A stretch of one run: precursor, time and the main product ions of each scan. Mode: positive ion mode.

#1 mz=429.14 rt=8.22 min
93.0103 <100>; 151.0522 <24>; 94.0135 <22>; 185.0129 <19>; 152.0556 <14>; 186.0167 <10>; 412.1136 <8>; 244.0586 <8>; 243.0545 <5>; 209.0946 <3>; 135.0805 <3>; 229.0937 <3>; 210.0979 <3>; 133.1009 <3>

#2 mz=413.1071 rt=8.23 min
93.0103 <100>; 95.0073 <46>; 151.0520 <15>; 187.0099 <12>; 153.0494 <6>; 245.0514 <3>; 185.0127 <3>; 413.1056 <3>; 159.1168 <2>; 109.1012 <2>

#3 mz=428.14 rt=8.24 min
93.0102 <100>; 151.0521 <35>; 185.0130 <20>; 227.0891 <12>; 209.0939 <9>; 228.0926 <9>; 243.0547 <8>; 411.1105 <6>; 268.1227 <6>; 111.0441 <6>; 202.1155 <5>; 267.1204 <4>; 201.1117 <4>; 183.0625 <4>

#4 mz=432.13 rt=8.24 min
95.0072 <100>; 93.0103 <55>; 153.0490 <34>; 151.0521 <19>; 187.0098 <18>; 211.0912 <10>; 415.1043 <9>; 245.0511 <9>; 189.0073 <8>; 119.0854 <4>; 209.0946 <3>; 391.1647 <3>; 209.0757 <3>; 415.2125 <3>

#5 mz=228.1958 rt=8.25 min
95.0856 <100>; 175.1482 <77>; 109.1012 <67>; 81.0700 <38>; 83.0857 <38>; 193.1586 <31>; 97.1013 <30>; 133.1012 <23>; 119.0856 <18>; 228.1961 <16>; 147.1169 <12>; 151.1482 <12>; 111.0805 <12>; 93.0698 <12>

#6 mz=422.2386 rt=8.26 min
201.1121 <100>; 245.1383 <41>; 111.0441 <39>; 387.2019 <21>; 187.0965 <13>; 143.0703 <10>; 129.0546 <9>; 169.0860 <9>; 115.0754 <6>; 101.0597 <6>; 83.0493 <6>; 227.1275 <3>; 161.0811 <3>; 97.0647 <2>

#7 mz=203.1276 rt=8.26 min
111.0441 <100>; 143.0703 <75>; 115.0754 <66>; 161.0809 <53>; 129.0546 <36>; 83.0857 <35>; 111.0804 <29>; 189.1121 <28>; 139.0753 <15>; 157.0860 <13>; 101.0597 <12>; 83.0493 <11>; 97.0648 <10>; 147.0652 <8>

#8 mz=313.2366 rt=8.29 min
113.0961 <100>; 85.1013 <94>; 295.2265 <89>; 81.0701 <72>; 277.2153 <72>; 121.1012 <55>; 95.0857 <52>; 165.1276 <31>; 119.0855 <27>; 147.1169 <26>; 149.0962 <26>; 139.1121 <25>; 155.1064 <23>; 105.0698 <15>

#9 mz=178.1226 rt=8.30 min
178.1227 <100>; 119.0492 <40>; 91.0543 <13>; 88.0218 <1>

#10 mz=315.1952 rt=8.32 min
297.1844 <100>; 315.1947 <96>; 149.0599 <93>; 279.1740 <50>; 81.0701 <37>; 269.1895 <36>; 209.1334 <31>; 195.1172 <29>; 185.1326 <29>; 105.0700 <28>; 251.1792 <27>; 131.0856 <26>; 145.1015 <26>; 143.0854 <25>

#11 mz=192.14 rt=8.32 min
192.1383 <100>; 119.0492 <99>; 128.0193 <10>; 100.0759 <6>; 133.0649 <5>; 91.0543 <2>; 109.0649 <2>

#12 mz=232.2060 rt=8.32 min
214.1591 <100>; 176.1435 <51>; 232.2060 <19>; 199.1352 <6>; 172.1117 <3>; 158.0965 <2>; 184.1119 <2>

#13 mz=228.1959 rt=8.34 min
95.0856 <100>; 175.1483 <81>; 109.1012 <68>; 81.0701 <44>; 83.0857 <40>; 97.1013 <33>; 193.1587 <32>; 133.1011 <22>; 119.0856 <17>; 151.1483 <15>; 93.0700 <14>; 147.1167 <13>; 111.0804 <13>; 228.1964 <12>

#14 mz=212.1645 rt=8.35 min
212.1644 <100>; 166.1591 <82>; 149.1324 <55>; 83.0857 <34>; 88.9527 <31>; 93.0699 <28>; 81.0701 <24>; 107.0857 <23>; 135.1168 <21>; 167.1429 <20>; 97.0647 <14>; 153.1272 <13>; 111.0804 <13>; 95.0856 <12>

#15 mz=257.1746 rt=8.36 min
257.1743 <100>; 95.0856 <90>; 81.0701 <83>; 91.0543 <61>; 147.1168 <36>; 240.2320 <30>; 85.0649 <29>; 165.1274 <23>; 121.1012 <13>; 123.1168 <11>; 119.0854 <11>; 140.0682 <10>; 105.0697 <10>; 107.0855 <10>

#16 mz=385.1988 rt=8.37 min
385.1999 <100>; 353.1726 <45>; 95.0856 <2>; 121.1012 <2>; 255.1576 <2>; 201.0516 <2>; 173.0967 <2>; 171.1178 <2>; 145.1021 <2>; 137.0700 <1>; 119.0857 <1>; 81.0700 <1>; 325.1746 <1>; 95.9360 <1>

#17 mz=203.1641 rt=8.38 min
135.1168 <100>; 153.1275 <68>; 107.0856 <35>; 93.0699 <27>; 83.0857 <27>; 97.0648 <24>; 95.0855 <24>; 81.0701 <20>; 111.0803 <19>; 109.1011 <14>; 111.1171 <13>; 79.0545 <12>; 111.0442 <11>; 115.0754 <8>

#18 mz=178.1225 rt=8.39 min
178.1227 <100>; 119.0492 <42>; 91.0543 <12>; 135.0564 <1>; 88.0216 <1>

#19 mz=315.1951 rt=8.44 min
149.0598 <100>; 315.1942 <87>; 297.1843 <63>; 269.1894 <32>; 145.1011 <23>; 95.0855 <23>; 195.1176 <22>; 209.1323 <22>; 131.0857 <19>; 109.1010 <18>; 251.1794 <18>; 133.1013 <12>; 173.1319 <12>; 105.0334 <11>

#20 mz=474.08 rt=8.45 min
93.0103 <100>; 151.0522 <34>; 138.9575 <30>; 95.0073 <23>; 136.9599 <22>; 185.0130 <12>; 196.9995 <10>; 457.0570 <9>; 187.0101 <9>; 195.0012 <9>; 153.0488 <8>; 230.9601 <8>; 447.3459 <7>; 438.1469 <6>

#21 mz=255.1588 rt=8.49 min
195.1379 <100>; 109.1012 <14>; 255.1589 <12>; 139.0753 <11>; 151.1481 <11>; 149.1325 <10>; 167.1432 <8>; 137.0960 <5>; 95.0856 <4>; 125.0962 <4>; 191.1423 <4>; 135.0802 <4>; 193.1588 <4>; 153.0910 <3>

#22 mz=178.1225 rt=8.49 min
178.1227 <100>; 119.0492 <45>; 91.0542 <13>; 88.0216 <1>

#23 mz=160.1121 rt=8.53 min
160.1122 <100>; 118.0652 <23>; 145.0887 <11>; 132.0806 <3>; 131.0729 <3>; 144.0803 <2>; 143.0854 <1>; 158.0959 <1>; 130.0657 <1>

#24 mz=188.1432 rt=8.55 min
188.1434 <100>; 132.0808 <20>; 146.0964 <19>; 158.0964 <3>; 145.0887 <3>; 159.1044 <3>; 173.1199 <2>; 144.0809 <2>; 106.0651 <1>; 118.0651 <1>; 160.1123 <1>; 117.0571 <1>; 130.0652 <1>; 170.0963 <1>

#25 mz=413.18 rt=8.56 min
413.1783 <100>; 355.9167 <93>

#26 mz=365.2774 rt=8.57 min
365.2773 <100>; 307.2713 <53>; 126.0526 <41>; 262.2138 <41>; 240.2321 <29>; 188.1001 <6>; 187.0964 <5>; 156.0734 <1>; 155.0704 <1>; 321.2873 <1>

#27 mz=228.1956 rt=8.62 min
228.1958 <100>; 95.0856 <35>; 81.0701 <27>; 196.1696 <25>; 161.1325 <20>; 211.1694 <15>; 133.1012 <11>; 119.0856 <11>; 179.1430 <9>; 83.0856 <8>; 109.1012 <7>; 105.0699 <7>; 93.0698 <7>; 135.1168 <6>

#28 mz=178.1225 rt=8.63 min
178.1227 <100>; 119.0492 <40>; 91.0543 <12>; 122.0600 <4>; 81.0702 <1>

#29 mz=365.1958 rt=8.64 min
347.1853 <100>; 329.1743 <35>; 283.1686 <30>; 231.1384 <26>; 255.1745 <15>; 365.1927 <12>; 159.1169 <12>; 161.0963 <11>; 189.0914 <10>; 81.0703 <10>; 95.0856 <10>; 265.1596 <9>; 107.0855 <9>; 311.1655 <9>

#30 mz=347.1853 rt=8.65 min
347.1843 <100>; 159.1170 <25>; 247.1322 <17>; 329.1748 <17>; 205.1225 <16>; 283.1694 <15>; 201.1269 <14>; 121.1012 <11>; 221.1539 <11>; 231.1382 <10>; 287.1631 <10>; 245.1534 <9>; 119.0855 <9>; 161.0961 <8>

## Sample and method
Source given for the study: environmental samples
Mass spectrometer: Q Exactive
Study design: Non-targeted LC-MS/MS of dissolved organic matter extracted from coral reef seawater collected during a cruise across several reef sites. The design compares reef water samples from different sites, with system blanks as controls.
This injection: material: coral reef seawater dissolved organic matter; setting: coral reef; extract: PPL solid phase extraction
Dataset: Coral Reef DOM - HRAMP
